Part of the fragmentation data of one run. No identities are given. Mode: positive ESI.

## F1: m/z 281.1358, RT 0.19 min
- big peaks: 216.9508,84.9599,198.9399,234.9610
- mid-size peaks: 218.9837,200.9718,182.9625,160.9603,206.9648,188.9576,218.9481,235.9635,142.9515,200.9362,170.9452,124.9389,236.9579,154.9511

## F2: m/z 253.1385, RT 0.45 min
- big peaks: 195.1121,167.1176,125.0707,120.0806
- mid-size peaks: 238.1180,137.0469,84.0805,136.0758,103.0528,151.0517,70.0672,98.0610,193.0956,110.0715,165.0546,122.0963,253.1392,208.1043

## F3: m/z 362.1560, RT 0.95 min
- big peaks: 193.0945
- mid-size peaks: 201.1240,185.0559,188.0702,247.1285,132.1012,194.0988,86.0965,155.1188,146.0595,158.0442
- small peaks: 183.1122,205.0977,74.0237,231.0626,88.0380,70.0296,139.0520

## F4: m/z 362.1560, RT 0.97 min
- big peaks: 193.0935
- mid-size peaks: 201.1235,185.0553,247.1298,86.0977,188.0716,231.0612,194.0985,132.1018
- small peaks: 168.0279,74.0245,202.1269,146.0596,155.1139,159.0822,88.0416

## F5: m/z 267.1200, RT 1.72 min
- big peaks: 120.0798
- mid-size peaks: 267.1206,123.0799,209.0780,121.1012,109.0653,179.1039,211.0975,131.0006,265.1068,147.0806,139.0764,177.0903,121.0847,163.0401
- small peaks: 81.0685,159.1164,107.0855

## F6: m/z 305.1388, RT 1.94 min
- big peaks: 146.0599
- mid-size peaks: 128.0522
- small peaks: 188.0726,303.1409,147.0678,132.0426,137.0949

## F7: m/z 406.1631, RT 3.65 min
- big peaks: 210.0866,406.1628,182.0552
- mid-size peaks: 211.0890,192.0767
- small peaks: 183.0575

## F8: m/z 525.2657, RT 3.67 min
- big peaks: 525.2649,412.1821
- mid-size peaks: 349.1492,306.1439,223.1068,307.1290,413.1845,377.1446,220.1075
- small peaks: 206.0797,402.2006,265.1299,353.1343,126.0541,196.1053,350.1502,444.2219,462.2335

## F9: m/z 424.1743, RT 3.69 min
- big peaks: 182.0916,228.0967,424.1731
- mid-size peaks: 154.0618,421.2058,229.1010,210.0841,183.0934,120.0801,200.0649,422.2060,267.1154,422.1506,268.1265,237.1111,110.0717,84.0827,192.0819

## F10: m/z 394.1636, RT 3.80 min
- big peaks: 180.0763,198.0860,394.1609
- mid-size peaks: 152.0444,181.0785
- small peaks: 120.0808,152.0811

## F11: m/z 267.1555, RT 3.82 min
- big peaks: 267.1552
- mid-size peaks: 249.1444,123.0810
- small peaks: 131.0836,141.0695,182.0485,161.0945,250.1521,265.1407,93.0713,137.0592,120.0803,159.0827,142.0750,125.0951,110.0596,149.0929,252.1694

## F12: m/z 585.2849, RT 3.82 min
- big peaks: 583.2907,585.2856
- mid-size peaks: 525.2861,244.0898,267.1544
- small peaks: 341.1561

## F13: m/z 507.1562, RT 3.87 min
- big peaks: 249.0793,221.0482,445.1548,267.1547
- mid-size peaks: 178.0424,250.0817,208.0535,222.0502,447.1523,209.0836,446.1581,194.0606,152.0034
- small peaks: 151.0310,150.0237,507.1540,251.0804,180.0219

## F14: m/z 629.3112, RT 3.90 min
- big peaks: 629.3111
- mid-size peaks: 627.3173
- small peaks: 341.1534,329.1571

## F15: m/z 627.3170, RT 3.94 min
- big peaks: 627.3170
- mid-size peaks: 569.3124
- small peaks: 624.0326,341.1531,209.0755,329.1523,570.3187,229.1543,339.1393,201.1201,323.1314,303.1657,307.1432,120.0793,367.1327,214.1214,137.0591,217.1347

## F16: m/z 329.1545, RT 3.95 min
- big peaks: 89.0596,133.0855,177.1085,183.0618
- mid-size peaks: 329.1562,123.0804,255.1220,123.0379,197.0778,138.0644,84.0815,132.0410,253.1021,110.0712,209.0440,165.0476,259.0822,111.0767

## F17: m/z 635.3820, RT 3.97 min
- big peaks: 133.0851,89.0595,177.1114
- mid-size peaks: 134.0889,87.0446,131.0688,221.1368
- small peaks: 175.0960

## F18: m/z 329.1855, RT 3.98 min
- big peaks: 89.0592,133.0840,255.1202,263.0794,177.1083,245.0656
- mid-size peaks: 123.0791,123.0427,217.1032,183.0612,149.0597,197.0780,327.1706,87.0441,139.1106,291.0420,227.0576,180.1000

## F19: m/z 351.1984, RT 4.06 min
- big peaks: 89.0595,133.0847,177.1111
- mid-size peaks: 349.1870,293.1361,109.1003,331.1703,295.1497,235.1214,131.0673,120.0813,349.2419,124.0740,84.0805,87.0429,181.0782,290.2117,291.1270

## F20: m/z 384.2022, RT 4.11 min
- big peaks: 384.2019
- mid-size peaks: 381.6942,89.0593,133.0848
- small peaks: 177.1118,277.0940,381.1931,189.0426,251.0798,382.1950,233.0690,207.0532,359.6808,163.0245,221.1384,145.0160,196.0856,218.0985

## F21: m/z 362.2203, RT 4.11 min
- big peaks: 89.0592,133.0852,73.0280
- mid-size peaks: 102.0674,80.0542,177.1103,87.0451,124.0788
- small peaks: 131.0720,206.1159

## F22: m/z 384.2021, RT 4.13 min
- big peaks: 384.2028
- mid-size peaks: 133.0846,381.6932,89.0592,233.0699,381.1913
- small peaks: 209.0793,177.1130,189.0416,251.0822,277.0887,255.1139,260.1391,382.1883,196.0819,139.0078,123.0821,181.0833

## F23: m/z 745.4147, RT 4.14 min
- big peaks: 745.4144

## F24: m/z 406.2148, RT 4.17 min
- big peaks: 406.2144
- mid-size peaks: 403.7071,89.0593
- small peaks: 133.0845,233.0707,403.2064,177.1118,277.0946,251.0804,207.0538,144.0758,404.2074,381.6948,174.0718,218.0985,189.0415,163.0265,381.1929

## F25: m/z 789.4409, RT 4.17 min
- big peaks: 789.4403
- small peaks: 133.0846

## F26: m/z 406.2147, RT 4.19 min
- big peaks: 406.2143
- mid-size peaks: 89.0593,403.7066,133.0851,233.0740
- small peaks: 177.1109,403.2080,277.0947,207.0544,381.6969,404.2070,206.1176,166.0849,262.1263,251.0763,144.0769,189.0407,278.0985

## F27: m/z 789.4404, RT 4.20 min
- big peaks: 789.4405

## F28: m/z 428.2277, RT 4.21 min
- big peaks: 428.2274
- mid-size peaks: 425.7210,425.2184
- small peaks: 133.0849,89.0593,177.1105,277.0930,426.2216,233.0698,144.0763,240.1103,218.0965,403.2066,251.0778,221.1358,262.1245,189.0433,403.7100

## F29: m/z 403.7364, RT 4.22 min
- big peaks: 89.0595,133.0847,73.0284
- mid-size peaks: 102.0668,124.0796,177.1116,80.0547,87.0431
- small peaks: 233.0725,90.0624,131.0693,146.0927

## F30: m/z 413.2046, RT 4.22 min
- big peaks: 89.0594,133.0851,177.1103
- mid-size peaks: 73.0282,102.0660,87.0436,124.0798,134.0877,80.0542,209.0767,413.2041,144.0761,90.0624,131.0687,221.1364
- small peaks: 255.1194,123.0407,331.1728

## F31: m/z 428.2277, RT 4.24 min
- big peaks: 428.2273
- mid-size peaks: 425.7200,425.2183,133.0848,89.0592
- small peaks: 177.1109,233.0688,277.0947,251.0783,426.2224,321.1204,207.0533,240.1095,189.0431,218.0981,144.0752,403.2055,403.7073

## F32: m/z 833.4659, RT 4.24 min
- big peaks: 833.4655
- small peaks: 133.0855

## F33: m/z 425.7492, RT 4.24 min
- big peaks: 133.0852,89.0593,177.1094,277.0969,403.2054
- mid-size peaks: 233.0680,251.0785,196.0848,144.0754,207.0531,240.1096,218.0983,145.0156,189.0420,221.1342,174.0707,403.7060,111.0411

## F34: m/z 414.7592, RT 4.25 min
- big peaks: 89.0593,133.0853,177.1117
- mid-size peaks: 144.0759,87.0443,103.0380,221.1366,255.1202,209.0754,124.0792,102.0678,73.0286,197.0774,233.0753,178.1159,223.0898,199.0892
- small peaks: 413.1945

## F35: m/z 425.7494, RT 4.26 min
- big peaks: 133.0846,89.0592,177.1101
- mid-size peaks: 80.0544,102.0664,124.0803,73.0285,87.0441,103.0393,300.1365,251.0786,144.0750,233.0696,218.0979,403.2071,237.1059,207.0510,120.0810

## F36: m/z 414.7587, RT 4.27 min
- big peaks: 89.0592,133.0853,209.0786,177.1109
- mid-size peaks: 233.0771,102.0680,195.1013,255.1181,144.0744,181.0835,413.2030,123.0404,103.0381,267.1242,183.0608,110.0731,115.0759,112.9884

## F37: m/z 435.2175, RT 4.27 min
- big peaks: 133.0850,89.0592,177.1110
- mid-size peaks: 435.2169,102.0663,87.0434,124.0788,144.0760,221.1366,146.0930,155.0968,73.0283,131.0702
- small peaks: 391.1918,166.0884,80.0544,331.1675,375.1966

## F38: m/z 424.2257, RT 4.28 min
- big peaks: 89.0592,133.0844
- mid-size peaks: 73.0285,80.0546,177.1101,124.0802,102.0672,87.0427,103.0387
- small peaks: 123.0797,300.1355,277.0948,131.0694,403.2083,207.0511,196.0855,90.0612,58.0429

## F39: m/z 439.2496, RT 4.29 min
- big peaks: 89.0593,133.0847,177.1103
- mid-size peaks: 144.0756,87.0436,221.1362,134.0883,199.0921,102.0674,131.0686
- small peaks: 166.0863,375.1976,435.2174,73.0285,391.1891,178.1146,90.0622,437.2294

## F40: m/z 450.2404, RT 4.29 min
- big peaks: 450.2400
- mid-size peaks: 447.2315,447.7332
- small peaks: 133.0847,89.0592,177.1104,233.0689,448.2360,277.0932,425.2188,144.0765,251.0800,196.0851,425.7194,174.0716,321.1216,218.0959,240.1098

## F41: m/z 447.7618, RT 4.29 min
- big peaks: 133.0845,89.0594,177.1105,233.0686,425.2187,277.0948
- mid-size peaks: 251.0793,144.0760,218.0967,240.1091,189.0429,221.1364,284.1359,321.1187,425.7208,207.0521,196.0837,166.0889

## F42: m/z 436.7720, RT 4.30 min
- big peaks: 133.0848,89.0590,177.1100
- mid-size peaks: 144.0747,221.1366,124.0785,435.2155,131.0684,134.0890,80.0538,102.0667,166.0883,87.0442,391.1901,73.0283,90.0628
- small peaks: 178.1126,287.1422

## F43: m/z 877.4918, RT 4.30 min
- big peaks: 877.4908
- small peaks: 133.0834

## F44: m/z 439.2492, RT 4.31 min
- big peaks: 89.0590,133.0847,177.1110
- mid-size peaks: 102.0676,221.1353,144.0755,131.0692,124.0801,178.1140,331.1706,87.0443,349.1806,73.0290
- small peaks: 166.0859,393.2071,80.0539,90.0619,305.1566

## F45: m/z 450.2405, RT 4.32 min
- big peaks: 450.2400,133.0848,89.0592
- mid-size peaks: 177.1104,447.2308,124.0790,102.0666,80.0543,73.0279,447.7348,87.0428
- small peaks: 233.0702,134.0882,155.0961,448.2313,111.0715,146.0927,218.0958

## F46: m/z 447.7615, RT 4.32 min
- big peaks: 89.0590,133.0845
- mid-size peaks: 102.0669,73.0280,177.1105,124.0790,80.0546,87.0437
- small peaks: 90.0619,146.0922,134.0886,155.0979,103.0386

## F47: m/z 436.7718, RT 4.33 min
- big peaks: 133.0847,89.0591,177.1097
- mid-size peaks: 144.0780,103.0375,124.0775,102.0658,87.0449,195.0959,237.1083,435.2120,131.0700,189.0439,73.0284,240.0781,110.0707,134.0869,181.0853

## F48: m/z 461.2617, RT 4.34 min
- big peaks: 133.0845,89.0592,177.1104
- mid-size peaks: 144.0752,221.1361,87.0434,134.0877,124.0794,102.0669,166.0873,435.2159,80.0543,90.0627,131.0692
- small peaks: 419.2220,375.1964,73.0281,331.1705

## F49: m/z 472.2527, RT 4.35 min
- big peaks: 472.2527
- mid-size peaks: 469.2431,469.7463
- small peaks: 133.0848,89.0590,177.1102,345.1736,470.2478,144.0753,233.0681,447.2290,189.0407,344.1699,277.0939,240.1079,196.0824,251.0787,262.1222

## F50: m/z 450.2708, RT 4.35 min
- big peaks: 89.0593,133.0849
- mid-size peaks: 177.1102,102.0662,73.0284,124.0791,80.0542,87.0431,90.0624,447.2302,131.0689
- small peaks: 447.7319,134.0878,111.0712,117.0895,155.0953

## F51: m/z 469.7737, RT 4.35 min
- big peaks: 344.1693,133.0846,89.0591
- mid-size peaks: 177.1104,285.1565,345.1744,343.1617,144.0756,277.0933,103.0380,218.0962,447.2342,233.0666,468.2455,156.0773,166.0884,240.1100,271.1433

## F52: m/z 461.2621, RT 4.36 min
- big peaks: 89.0593,133.0844,177.1098,265.0729
- mid-size peaks: 180.0990,237.0420,144.0760,334.1370,87.0437,221.1337,123.0421,90.0626,73.0280,166.0878,134.0891,139.0749,197.0779,117.0908

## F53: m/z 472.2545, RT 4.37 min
- big peaks: 472.2517,133.0845,89.0591
- mid-size peaks: 177.1104,102.0669,124.0795,73.0280,80.0541,469.2452,87.0434,134.0886,469.7473
- small peaks: 146.0928,155.0974,345.1698,221.1349,111.0717,131.0687

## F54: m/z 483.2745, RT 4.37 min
- big peaks: 133.0845,89.0592,177.1106
- mid-size peaks: 144.0754,221.1364,166.0885,134.0875,102.0669,87.0433,178.1143,131.0688,479.2431
- small peaks: 124.0793,435.2153,391.1904,375.1961,80.0537,287.1437

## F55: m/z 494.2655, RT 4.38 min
- big peaks: 494.2652
- mid-size peaks: 491.2563
- small peaks: 491.7584,133.0846,89.0594,177.1104,492.2598,144.0753,166.0883,221.1361,233.0690,277.0941

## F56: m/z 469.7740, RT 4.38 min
- big peaks: 344.1702,89.0591,133.0845,102.0665
- mid-size peaks: 343.1622,124.0794,73.0281,285.1572,177.1110,345.1722,80.0542,87.0430,468.2453,156.0755,110.0698,146.0918
- small peaks: 271.1424,111.0728

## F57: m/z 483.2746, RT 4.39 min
- big peaks: 89.0592,133.0845,177.1104
- mid-size peaks: 144.0760,221.1366,166.0874,102.0672,134.0880,178.1139,87.0434,124.0795,131.0690,419.2217,80.0546,287.1434
- small peaks: 375.1974,481.2567,479.2432

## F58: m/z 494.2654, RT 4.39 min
- big peaks: 494.2649
- small peaks: 491.2563,133.0846,491.7586,89.0591,177.1105,492.2646,144.0757,166.0883,277.0943,221.1361,469.2426

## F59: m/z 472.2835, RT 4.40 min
- big peaks: 89.0589,133.0844
- mid-size peaks: 345.1738,124.0794,102.0665,177.1114,73.0283,80.0542,344.1666,87.0435,469.2423,469.3033,285.1532,286.1598,146.0931,111.0725,134.0877
- small peaks: 469.7458

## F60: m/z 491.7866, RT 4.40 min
- big peaks: 133.0845,89.0585,177.1108
- mid-size peaks: 144.0759,103.0378,221.1341,277.0926,469.2428,166.0891,251.0781,233.0697,196.0830,391.1919,262.1209,197.0763,321.1202,240.1091,124.0790

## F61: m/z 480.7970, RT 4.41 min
- big peaks: 133.0845,89.0587,177.1110
- mid-size peaks: 144.0752,479.2404,221.1370,102.0673,80.0545,131.0692,87.0426,166.0881,124.0769,73.0285,103.0383,134.0878
- small peaks: 178.1135,156.0739,331.1710

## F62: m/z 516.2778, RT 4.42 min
- big peaks: 516.2778
- small peaks: 513.2693,513.7706,133.0845,89.0589,177.1102,514.2717,144.0753,166.0884,221.1365

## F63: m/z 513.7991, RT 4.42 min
- big peaks: 133.0846,89.0591,177.1100,144.0753
- mid-size peaks: 166.0881,221.1355,491.2560,277.0911,134.0881,240.1102,233.0667,188.1002,196.0837,251.0782,218.0965,131.0684,178.1143,479.2369

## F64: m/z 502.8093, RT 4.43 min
- big peaks: 133.0845,89.0591,177.1105
- mid-size peaks: 144.0754,221.1366,501.2551,166.0882,102.0665,124.0790,87.0433,131.0688,134.0876
- small peaks: 391.1903,479.2444,435.2152,419.2197,331.1699,80.0535

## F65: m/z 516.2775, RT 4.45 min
- big peaks: 516.2774
- mid-size peaks: 133.0844
- small peaks: 89.0590,513.2694,513.7704,177.1094,144.0756,514.2719,221.1365,124.0792,166.0882,277.0935,146.0924,102.0662

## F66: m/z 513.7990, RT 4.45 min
- big peaks: 133.0844,89.0593,177.1104
- mid-size peaks: 102.0668,124.0797,87.0430,80.0544,73.0279,396.3228,144.0756,494.2877,221.1360,166.0883,103.0377,131.0683,155.0965
- small peaks: 414.3309,277.0944

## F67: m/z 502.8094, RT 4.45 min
- big peaks: 133.0846,89.0591,177.1095
- mid-size peaks: 144.0749,102.0664,166.0872,221.1358,103.0379,124.0788,73.0279,87.0438,501.2581,80.0538,146.0909
- small peaks: 479.2419,331.1694,375.1957,180.1002

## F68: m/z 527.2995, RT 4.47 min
- big peaks: 133.0845,89.0591,177.1100
- mid-size peaks: 144.0750,221.1361,166.0880,134.0873,87.0435,102.0659,124.0787,178.1136
- small peaks: 435.2162,131.0685,90.0618,287.1433,479.2398,419.2206,523.2698

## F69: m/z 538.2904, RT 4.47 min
- big peaks: 538.2905
- small peaks: 535.2819,133.0845,89.0590,535.7845,177.1099,144.0752,536.2855,166.0878,221.1354

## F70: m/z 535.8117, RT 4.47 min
- big peaks: 133.0843,89.0589,177.1107,144.0752
- mid-size peaks: 166.0880,221.1356,513.2697,277.0927,188.1017,134.0887,131.0695,90.0632,233.0669,240.1089
- small peaks: 178.1138,196.0835,287.1433,523.2674

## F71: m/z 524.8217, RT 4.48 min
- big peaks: 133.0844,89.0589,177.1101,144.0750
- mid-size peaks: 523.2665,221.1356,166.0878,102.0667,124.0791,87.0434,134.0879
- small peaks: 479.2402,131.0689,435.2170,419.2216,122.0612,463.2479,287.1437

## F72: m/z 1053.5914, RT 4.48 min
- big peaks: 1053.5911
- small peaks: 177.1098,1049.6327,133.0868,1050.6453

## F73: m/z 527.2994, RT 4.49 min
- big peaks: 133.0843,89.0588,177.1103
- mid-size peaks: 144.0753,166.0875,221.1358,134.0871,102.0669,124.0783,131.0685
- small peaks: 178.1137,87.0436,525.2855,523.2616,188.1006,479.2408,175.0960,243.1169

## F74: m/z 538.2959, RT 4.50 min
- big peaks: 538.2900,133.0843,89.0588
- mid-size peaks: 177.1099,124.0792,102.0666,80.0539,73.0280,87.0434,155.0970,146.0919
- small peaks: 134.0878,535.2815,131.0686,221.1356,175.0943,90.0626,535.7830

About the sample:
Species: Homo sapiens
Mass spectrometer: maXis
Study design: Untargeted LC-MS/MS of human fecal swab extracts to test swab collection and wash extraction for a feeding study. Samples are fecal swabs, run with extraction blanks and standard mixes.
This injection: method: C18 RP-UHPLC, positive ESI, Bruker maXis Impact HD; material: feces (swab extract); extract: 90% ethanol, resuspended in 50% methanol
Data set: feeding study
Keywords: human, fecal, swab wash test
Repository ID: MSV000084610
